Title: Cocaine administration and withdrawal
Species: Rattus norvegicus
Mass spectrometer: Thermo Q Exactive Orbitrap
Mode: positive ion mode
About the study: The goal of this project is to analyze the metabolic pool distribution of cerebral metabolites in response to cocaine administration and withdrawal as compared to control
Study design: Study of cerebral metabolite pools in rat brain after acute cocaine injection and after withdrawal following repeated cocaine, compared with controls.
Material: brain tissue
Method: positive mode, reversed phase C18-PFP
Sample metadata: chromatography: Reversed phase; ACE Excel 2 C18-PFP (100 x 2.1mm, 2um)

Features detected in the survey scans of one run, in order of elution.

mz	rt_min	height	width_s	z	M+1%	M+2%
236.1	2.84	4.6e4	2	-	-	-
726.9	2.84	4.4e4	2	-	-	-
853.2	2.84	3.5e4	4	-	-	-
315.3	2.84	3.5e4	2	-	-	-
941.4	2.84	3.1e4	3	-	-	-
496.4	2.84	2.8e4	2	-	-	-
868.1	2.85	4.6e4	6	-	-	-
426.2	2.85	4.6e4	3	-	-	-
789.3	2.85	3.7e4	3	-	-	-
408.3	2.85	3.6e4	3	-	-	-
495.2	2.85	3.4e4	2	-	-	-
762.7	2.85	3.4e4	3	-	-	-
852.6	2.86	5.8e4	2	-	-	-
660.8	2.86	5.4e4	3	-	-	-
594.1	2.86	4.7e4	5	-	-	-
276.2	2.86	4.3e4	2	-	-	-
333.2	2.86	3.8e4	2	-	-	-
738.4	2.86	3.7e4	3	-	-	-
935.2	2.86	3.1e4	3	-	-	-
651.4	2.86	1.1e5	5	-	-	-
717.4	2.86	7.9e4	3	-	-	-
271.2	2.86	7.0e4	2	1	28	-
267.2	2.86	6.3e4	2	-	-	-
475.9	2.86	5.7e4	3	-	-	-
399.2	2.86	5.5e4	2	1	30	-
770.1	2.86	4.1e4	4	1	75	-
775.1	2.86	4.0e4	4	-	-	-
484.7	2.86	3.8e4	3	-	-	-
774.3	2.86	2.9e4	4	-	-	-
754.0	2.87	5.8e4	3	1	55	-
846.2	2.87	5.3e4	3	-	-	-
622.2	2.87	2.8e4	3	-	-	-
860.8	2.88	8.0e4	3	-	-	-
890.2	2.88	7.4e4	3	-	-	-
508.4	2.88	5.9e4	3	-	-	-
901.3	2.88	4.1e4	2	-	-	-
405.4	2.88	3.3e4	3	-	-	-
760.5	2.89	9.7e4	3	-	-	-
456.7	2.89	7.4e4	3	-	-	-
595.0	2.89	6.6e4	3	-	-	-
625.3	2.89	4.0e4	3	-	-	-
645.9	2.89	3.8e4	7	1	59	-
692.1	2.89	3.4e4	4	-	-	-
715.1	2.89	2.8e4	5	-	-	-
670.1	2.89	1.2e5	4	-	-	-
789.2	2.89	9.8e4	2	-	-	-
474.1	2.89	9.3e4	4	1	31	-
201.1	2.89	7.6e4	3	-	-	-
627.9	2.89	6.6e4	2	1	56	-
314.3	2.89	6.3e4	2	-	-	-
241.2	2.89	4.3e4	2	-	-	-
761.1	2.89	4.2e4	5	-	-	-
505.7	2.89	3.8e4	3	-	-	-
560.7	2.89	3.5e4	4	-	-	-
653.0	2.89	3.1e4	3	-	-	-
608.1	2.89	3.1e4	4	-	-	-
623.6	2.89	3.1e4	5	-	-	-
278.2	2.89	3.0e4	3	-	-	-
610.9	2.89	2.9e4	3	-	-	-
708.5	2.89	2.8e4	6	-	-	-
529.2	2.90	1.3e5	2	-	-	-
445.2	2.90	1.2e5	2	-	-	-
674.2	2.90	7.1e4	2	-	-	-
636.7	2.90	5.4e4	2	-	-	-
692.8	2.90	4.6e4	4	-	-	-
617.9	2.90	4.4e4	5	-	-	-
541.5	2.90	3.4e4	4	-	-	-
683.3	2.90	3.3e4	6	-	-	-
857.9	2.90	3.3e4	3	-	-	-
630.8	2.90	3.2e4	3	-	-	-
671.5	2.90	2.9e4	5	-	-	-
847.9	2.90	2.9e4	3	-	-	-
771.3	2.90	2.8e4	4	-	-	-
643.1	2.91	6.3e4	4	-	-	-
645.5	2.91	5.8e4	4	1	62	-
676.4	2.91	5.8e4	5	1	67	-
697.8	2.91	5.1e4	3	-	-	-
680.2	2.91	4.8e4	4	1	67	-
678.2	2.91	4.0e4	3	-	-	-
682.1	2.91	3.4e4	2	-	-	-
701.7	2.91	3.1e4	7	-	-	-
983.4	2.91	2.9e4	4	-	-	-
665.5	2.91	9.5e4	2	-	-	-
852.1	2.91	8.5e4	4	-	-	-
592.1	2.91	8.2e4	3	-	-	-
687.6	2.91	7.6e4	3	-	-	-
615.1	2.91	7.5e4	3	-	-	-
831.4	2.91	6.6e4	4	1	66	-
688.4	2.91	5.9e4	3	-	-	-
659.6	2.91	5.8e4	4	-	-	-
699.5	2.91	5.1e4	3	-	-	-
833.6	2.91	4.9e4	4	-	-	-
829.2	2.91	4.3e4	4	-	-	-
661.7	2.91	3.9e4	3	-	-	-
541.0	2.91	3.6e4	4	-	-	-
172.2	2.91	3.3e4	10	-	-	-
820.5	2.92	1.0e5	4	1	58	-
768.9	2.92	8.5e4	2	1	18	-
373.1	2.92	7.2e4	4	-	-	-
663.5	2.92	6.5e4	2	-	-	-
